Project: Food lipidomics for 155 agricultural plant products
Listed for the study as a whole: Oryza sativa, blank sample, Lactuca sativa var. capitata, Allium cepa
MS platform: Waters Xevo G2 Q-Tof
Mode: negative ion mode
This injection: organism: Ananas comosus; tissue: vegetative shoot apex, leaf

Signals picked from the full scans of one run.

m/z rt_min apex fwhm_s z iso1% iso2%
279.914 1.16 2.4e2 2 - - -
191.021 1.18 8.2e2 2 - - -
331.948 1.18 7.1e2 3 - - -
133.042 1.18 2.1e2 2 - - -
144.881 1.18 2.9e2 2 - - -
221.842 1.19 4.6e2 2 - - -
197.810 1.20 4.4e2 3 - - -
133.925 1.20 2.1e2 2 - - -
257.823 1.20 1.9e2 3 - - -
199.806 1.21 2.6e2 2 - - -
134.867 1.23 3.2e2 3 - - -
100.932 1.24 7.3e2 3 - - -
142.882 1.24 2.6e2 6 - - -
199.809 1.24 2.3e2 1 - - -
257.821 1.24 2.0e2 2 - - -
324.717 1.25 3.6e2 2 - - -
322.716 1.25 6.0e2 3 - - -
206.968 1.26 2.6e2 2 - - -
177.914 1.26 6.1e2 4 - - -
320.718 1.27 5.2e2 1 - - -
136.053 1.27 2.7e2 2 - - -
219.911 1.27 2.1e2 2 - - -
331.951 1.28 4.9e2 6 - - -
255.818 1.28 4.8e2 1 - - -
221.840 1.28 3.4e2 3 - - -
144.885 1.28 3.3e2 2 - - -
134.866 1.28 2.5e2 2 - - -
134.019 1.29 3.2e2 2 - - -
134.036 1.29 2.3e2 2 - - -
219.846 1.29 8.1e2 3 - - -
173.012 1.29 6.4e2 3 - - -
222.909 1.29 3.6e2 2 - - -
100.934 1.30 8.5e2 2 - - -
311.172 1.30 5.2e2 6 - - -
162.838 1.30 6.5e2 2 - - -
257.879 1.30 6.5e2 3 - - -
199.807 1.30 3.2e2 4 - - -
107.026 1.30 2.6e2 2 - - -
106.041 1.30 1.9e2 2 - - -
215.934 1.31 2.7e2 2 - - -
177.915 1.32 4.2e2 2 - - -
318.712 1.32 2.6e2 2 - - -
322.714 1.32 6.0e2 2 - - -
337.056 1.33 8.4e2 4 - - -
133.924 1.33 3.4e2 3 - - -
182.838 1.33 3.0e2 2 - - -
255.823 1.33 2.5e2 2 - - -
160.841 1.33 3.0e2 2 - - -
197.808 1.33 5.6e2 2 - - -
121.040 1.33 2.9e2 2 - - -
111.012 1.35 4.4e2 2 - - -
137.011 1.36 2.0e2 1 - - -
134.018 1.37 3.9e2 3 - - -
221.844 1.38 4.6e2 4 - - -
215.938 1.38 3.6e2 3 - - -
144.881 1.38 2.4e2 2 - - -
255.820 1.38 3.9e2 3 - - -
158.975 1.38 4.2e2 4 - - -
142.884 1.39 3.1e2 6 - - -
144.923 1.39 2.5e2 2 - - -
320.716 1.39 6.0e2 4 - - -
933.485 1.39 1.9e2 3 - - -
177.916 1.40 6.2e2 2 - - -
331.948 1.40 5.8e2 4 - - -
109.043 1.40 5.6e2 2 - - -
257.881 1.40 4.2e2 2 - - -
221.835 1.40 6.4e2 2 - - -
197.806 1.41 6.2e2 2 - - -
337.058 1.41 5.9e2 2 - - -
257.823 1.41 3.0e2 2 - - -
136.056 1.41 2.1e2 5 - - -
259.879 1.41 2.2e2 2 - - -
109.040 1.42 6.7e2 2 - - -
221.844 1.42 5.3e2 2 - - -
332.949 1.42 2.0e2 2 - - -
134.899 1.43 3.4e2 2 - - -
148.052 1.44 3.4e2 2 - - -
144.881 1.44 2.3e2 2 - - -
199.806 1.44 3.9e2 2 - - -
223.902 1.44 2.6e2 3 - - -
206.977 1.44 2.2e2 2 - - -
119.025 1.45 2.3e2 3 - - -
136.052 1.45 2.1e2 3 - - -
197.812 1.45 4.0e2 2 - - -
293.173 1.45 3.1e2 2 - - -
255.824 1.45 3.1e2 4 - - -
142.883 1.45 2.4e2 2 - - -
195.811 1.46 4.7e2 5 - - -
222.906 1.46 3.9e2 3 - - -
295.230 1.47 8.7e2 3 - - -
337.057 1.47 5.4e2 3 - - -
338.059 1.47 4.0e2 2 - - -
167.883 1.47 2.8e2 1 - - -
324.718 1.48 5.5e2 3 - - -
257.822 1.48 4.8e2 2 - - -
215.940 1.48 3.6e2 3 - - -
779.453 1.49 7.3e2 3 1 30 -
101.934 1.49 1.9e2 3 - - -
197.806 1.49 6.4e2 2 - - -
320.720 1.49 5.5e2 2 - - -
559.314 1.49 2.9e2 2 - - -
293.215 1.49 5.5e2 3 - - -
144.923 1.50 3.5e2 4 - - -
331.947 1.50 4.4e2 3 - - -
111.009 1.50 4.3e2 1 - - -
337.060 1.51 6.0e2 3 - - -
144.884 1.51 3.3e2 4 - - -
179.909 1.52 3.3e2 1 - - -
199.803 1.52 2.7e2 3 - - -
134.038 1.53 3.6e2 4 - - -
106.042 1.53 2.8e2 1 - - -
222.915 1.53 4.7e2 1 - - -
223.893 1.54 2.4e2 2 - - -
162.837 1.54 2.9e2 2 - - -
255.821 1.54 2.5e2 2 - - -
195.812 1.55 8.6e2 4 - - -
134.020 1.55 2.3e2 1 - - -
666.070 1.55 2.2e2 3 - - -
154.998 1.55 4.2e2 2 - - -
257.822 1.56 4.0e2 2 - - -
318.721 1.56 3.6e2 2 - - -
257.883 1.56 3.2e2 3 - - -
259.875 1.56 2.4e2 2 - - -
337.054 1.57 7.2e2 4 - - -
320.715 1.57 5.9e2 4 - - -
559.318 1.57 2.3e2 2 - - -
221.902 1.58 7.5e2 6 - - -
822.479 1.58 5.0e2 2 - - -
144.876 1.58 2.2e2 3 - - -
162.840 1.58 1.9e2 2 - - -
257.875 1.59 8.8e2 1 - - -
177.912 1.59 5.3e2 5 - - -
107.025 1.59 3.2e2 3 - - -
222.914 1.60 4.9e2 1 - - -
134.019 1.60 2.4e2 1 - - -
134.037 1.60 1.9e2 6 - - -
191.017 1.61 4.0e2 4 - - -
223.901 1.61 3.1e2 1 - - -
155.001 1.61 2.4e2 3 - - -
476.285 1.62 6.2e2 2 - - -
111.008 1.62 3.9e2 2 - - -
257.883 1.62 2.3e2 2 - - -
564.331 1.62 4.1e2 5 - - -
130.042 1.62 2.4e2 1 - - -
121.042 1.62 2.5e2 3 - - -
255.818 1.62 2.4e2 2 - - -
221.842 1.63 5.4e2 1 - - -
318.718 1.63 4.8e2 1 - - -
324.713 1.63 3.6e2 2 - - -
142.884 1.63 3.1e2 4 - - -
823.475 1.63 2.5e2 3 - - -
476.279 1.64 6.9e2 3 1 42 -
320.719 1.64 5.4e2 1 - - -
667.078 1.64 2.6e2 3 - - -
337.057 1.64 5.9e2 5 - - -
121.038 1.64 2.4e2 2 - - -
162.840 1.64 2.3e2 3 - - -
286.759 1.64 1.9e2 3 - - -
142.881 1.65 3.0e2 7 - - -
177.915 1.67 6.0e2 3 - - -
255.822 1.67 3.9e2 3 - - -
324.712 1.68 3.4e2 5 - - -
120.057 1.68 3.0e2 2 - - -
215.936 1.68 2.4e2 2 - - -
182.836 1.68 2.2e2 4 - - -
101.932 1.68 2.0e2 2 - - -
505.304 1.69 4.6e2 3 - - -
199.806 1.69 3.9e2 5 - - -
158.980 1.69 4.7e2 2 - - -
144.922 1.69 2.4e2 3 - - -
221.841 1.70 5.0e2 2 - - -
177.908 1.70 4.1e2 2 - - -
116.928 1.70 2.9e2 2 - - -
257.824 1.70 3.6e2 3 - - -
261.897 1.70 2.4e2 3 - - -
320.718 1.71 4.5e2 6 - - -
177.914 1.71 8.1e2 3 - - -
653.393 1.71 6.0e2 1 - - -
864.491 1.72 5.7e2 4 - - -
297.245 1.73 8.7e2 3 - - -
477.275 1.73 3.2e2 3 - - -
653.375 1.73 3.4e2 2 - - -
564.334 1.73 3.0e2 2 - - -
199.809 1.74 6.4e2 3 - - -
144.881 1.74 5.3e2 5 - - -
169.875 1.74 4.0e2 2 - - -
191.023 1.75 6.5e2 2 - - -
221.901 1.75 7.4e2 5 - - -
137.036 1.75 2.2e2 3 - - -
337.052 1.75 4.6e2 3 - - -
257.819 1.75 4.0e2 4 - - -
162.840 1.76 3.6e2 2 - - -
109.043 1.77 7.1e2 2 - - -
339.205 1.77 4.3e2 2 - - -
127.957 1.77 2.3e2 2 - - -
182.841 1.78 4.8e2 2 - - -
255.825 1.78 3.7e2 5 - - -
339.198 1.78 8.6e2 3 - - -
173.005 1.78 4.6e2 3 - - -
259.875 1.78 2.5e2 4 - - -
173.009 1.79 4.4e2 11 - - -
261.894 1.79 2.0e2 3 - - -
561.333 1.81 3.0e2 5 - - -
619.309 1.81 2.1e2 4 - - -
597.317 1.81 2.0e2 3 - - -
322.716 1.82 7.2e2 5 - - -
221.904 1.83 8.7e2 5 - - -
318.723 1.84 2.6e2 2 - - -
191.020 1.84 4.7e2 4 - - -
337.055 1.84 4.6e2 4 - - -
223.903 1.85 4.6e2 1 - - -
160.845 1.85 2.8e2 7 - - -
106.037 1.85 2.6e2 2 - - -
221.843 1.86 6.4e2 5 - - -
144.884 1.86 5.4e2 2 - - -
331.952 1.86 3.8e2 2 - - -
699.377 1.86 2.7e2 2 - - -
324.718 1.86 2.4e2 3 - - -
111.010 1.86 5.8e2 2 - - -
725.408 1.87 3.5e2 2 - - -
134.037 1.87 2.7e2 2 - - -
259.879 1.87 2.2e2 2 - - -
259.820 1.87 2.0e2 2 - - -
173.006 1.88 6.3e2 4 - - -
142.883 1.88 4.1e2 3 - - -
106.040 1.88 2.6e2 3 - - -
158.976 1.88 7.9e2 5 - - -
540.331 1.90 3.3e2 3 - - -
111.006 1.90 7.0e2 2 - - -
107.027 1.90 2.0e2 4 - - -
144.878 1.91 4.3e2 3 - - -
255.821 1.91 7.2e2 3 - - -
109.043 1.91 4.8e2 6 - - -
215.940 1.91 3.2e2 2 - - -
134.892 1.91 2.1e2 2 - - -
179.911 1.91 1.9e2 2 - - -
144.926 1.92 4.5e2 1 - - -
199.805 1.92 4.3e2 3 - - -
452.276 1.93 8.5e2 4 - - -
121.037 1.93 5.5e2 3 - - -
257.876 1.93 3.6e2 2 - - -
331.943 1.93 2.7e2 3 - - -
566.348 1.93 5.0e2 3 - - -
540.323 1.94 4.4e2 2 - - -
179.909 1.94 3.0e2 1 - - -
337.054 1.95 4.0e2 4 - - -
144.921 1.95 3.5e2 2 - - -
154.996 1.95 2.2e2 2 - - -
257.824 1.95 2.1e2 2 - - -
109.040 1.95 7.3e2 7 - - -
331.951 1.95 2.7e2 3 - - -
111.008 1.95 6.1e2 2 - - -
221.904 1.96 8.3e2 4 - - -
259.879 1.96 5.0e2 2 - - -
257.881 1.96 3.6e2 1 - - -
948.505 1.96 3.5e2 2 - - -
478.293 1.96 3.4e2 3 - - -
101.933 1.96 2.8e2 2 - - -
160.841 1.96 2.1e2 5 - - -
286.761 1.96 2.0e2 2 - - -
540.337 1.97 2.1e2 3 - - -
123.055 1.97 2.6e2 2 - - -
191.019 1.98 7.2e2 4 - - -
222.907 1.98 4.0e2 2 - - -
320.712 1.98 3.8e2 2 - - -
116.931 1.98 2.2e2 2 - - -
200.854 1.98 2.0e2 2 - - -
177.914 1.98 5.6e2 1 - - -
337.056 1.98 4.7e2 4 - - -
452.281 1.98 2.6e2 3 - - -
538.341 1.99 3.7e2 3 - - -
221.842 1.99 7.8e2 5 - - -
187.938 1.99 4.1e2 1 - - -
148.052 1.99 2.1e2 4 - - -
537.330 2.00 6.6e2 4 - - -
144.924 2.00 2.9e2 2 - - -
299.868 2.00 2.6e2 2 - - -
191.022 2.01 3.6e2 2 - - -
130.043 2.01 2.2e2 2 - - -
142.884 2.01 4.5e2 4 - - -
158.975 2.02 6.0e2 5 - - -
257.880 2.02 4.5e2 2 - - -
162.842 2.02 3.2e2 4 - - -
324.718 2.02 3.1e2 2 - - -
333.221 2.02 3.0e2 3 - - -
223.897 2.02 2.7e2 2 - - -
134.035 2.02 2.0e2 3 - - -
318.716 2.02 1.9e2 3 - - -
257.818 2.03 4.0e2 7 - - -
223.902 2.03 2.2e2 3 - - -
320.715 2.03 5.5e2 3 - - -
566.355 2.03 2.0e2 3 - - -
199.804 2.04 5.7e2 7 - - -
144.925 2.04 3.5e2 4 - - -
111.008 2.04 4.1e2 2 - - -
173.007 2.05 6.8e2 3 - - -
331.946 2.05 2.0e2 2 - - -
133.924 2.06 3.0e2 2 - - -
159.972 2.06 2.2e2 2 - - -
223.839 2.06 2.0e2 2 - - -
107.021 2.06 3.7e2 3 - - -
199.808 2.06 3.1e2 2 - - -
191.020 2.06 4.7e2 2 - - -
725.428 2.06 2.5e2 1 - - -
130.042 2.06 2.3e2 3 - - -
144.877 2.07 4.1e2 2 - - -
160.848 2.07 3.2e2 2 - - -
221.901 2.08 8.7e2 5 - - -
200.856 2.08 2.1e2 7 - - -
337.060 2.09 4.3e2 3 - - -
109.038 2.09 5.6e2 2 - - -
222.910 2.09 2.4e2 2 - - -
257.883 2.09 2.1e2 2 - - -
148.052 2.09 2.3e2 2 - - -
320.716 2.10 6.0e2 5 - - -
199.807 2.10 4.7e2 3 - - -
144.880 2.10 3.7e2 7 - - -
223.838 2.10 2.4e2 3 - - -
160.051 2.10 2.1e2 5 - - -
299.203 2.11 2.1e2 2 - - -
255.823 2.11 5.1e2 5 - - -
341.917 2.11 3.7e2 1 - - -
331.946 2.12 2.5e2 8 - - -
142.886 2.12 2.3e2 4 - - -
173.010 2.12 5.5e2 6 - - -
259.815 2.13 2.2e2 2 - - -
142.878 2.13 2.2e2 3 - - -
255.820 2.13 6.5e2 2 - - -
134.016 2.13 2.4e2 3 - - -
322.710 2.14 4.8e2 1 - - -
538.458 2.14 7.0e2 3 - - -
111.009 2.14 4.3e2 4 - - -
123.057 2.14 3.7e2 3 - - -
171.947 2.14 2.0e2 2 - - -
144.021 2.16 3.1e2 4 - - -
851.520 2.16 2.4e2 3 - - -
111.006 2.17 2.5e2 4 - - -
798.322 2.17 2.1e2 3 - - -
601.356 2.18 2.3e2 6 - - -
662.337 2.19 6.7e2 7 - - -
724.352 2.19 3.7e2 7 - - -
134.035 2.19 2.7e2 5 - - -
524.444 2.19 8.3e2 4 - - -
419.298 2.19 4.0e2 7 - - -
600.346 2.21 8.7e2 6 - - -
144.882 2.21 3.6e2 7 - - -
121.040 2.23 4.5e2 3 - - -
447.298 2.23 4.1e2 4 - - -
263.894 2.23 2.6e2 4 - - -
99.927 2.23 2.5e2 3 - - -
337.058 2.23 5.6e2 4 - - -
541.476 2.23 2.6e2 4 - - -
191.018 2.24 4.9e2 2 - - -
222.912 2.24 1.9e2 6 - - -
322.715 2.24 5.1e2 2 - - -
101.933 2.24 3.1e2 5 - - -
116.931 2.25 3.4e2 3 - - -
109.040 2.25 8.8e2 2 - - -
162.839 2.25 3.4e2 4 - - -
107.026 2.26 2.9e2 1 - - -
257.880 2.26 2.8e2 2 - - -
261.893 2.26 2.3e2 4 - - -
628.364 2.26 2.0e2 2 - - -
331.944 2.27 2.7e2 2 - - -
162.842 2.27 3.2e2 2 - - -
134.896 2.27 2.8e2 1 - - -
137.007 2.27 2.4e2 4 - - -
115.919 2.28 4.2e2 2 - - -
873.580 2.28 2.4e2 2 - - -
550.341 2.28 2.3e2 2 - - -
223.837 2.28 1.9e2 3 - - -
221.836 2.28 4.0e2 2 - - -
177.914 2.28 3.0e2 5 - - -
660.434 2.29 3.0e2 3 - - -
173.009 2.29 4.2e2 5 - - -
257.820 2.29 3.5e2 10 - - -
299.197 2.29 2.1e2 3 - - -
160.843 2.30 3.6e2 2 - - -
221.901 2.30 7.0e2 3 - - -
133.922 2.30 2.0e2 3 - - -
320.716 2.31 4.3e2 2 - - -
130.041 2.31 3.1e2 2 - - -
255.827 2.31 4.9e2 3 - - -
449.307 2.32 5.5e2 3 - - -
337.054 2.32 3.2e2 4 - - -
101.934 2.32 2.6e2 3 - - -
439.267 2.33 3.4e2 5 - - -
136.050 2.33 2.2e2 5 - - -
148.052 2.33 2.0e2 2 - - -
225.797 2.33 2.5e2 2 - - -
671.467 2.33 2.0e2 2 - - -
770.469 2.34 6.1e2 4 - - -
111.008 2.34 2.9e2 4 - - -
116.932 2.34 2.6e2 3 - - -
142.883 2.34 2.3e2 5 - - -
199.804 2.34 7.5e2 2 - - -
160.842 2.34 6.0e2 2 - - -
177.906 2.34 2.6e2 2 - - -
753.442 2.34 2.0e2 4 - - -
259.881 2.35 2.3e2 2 - - -
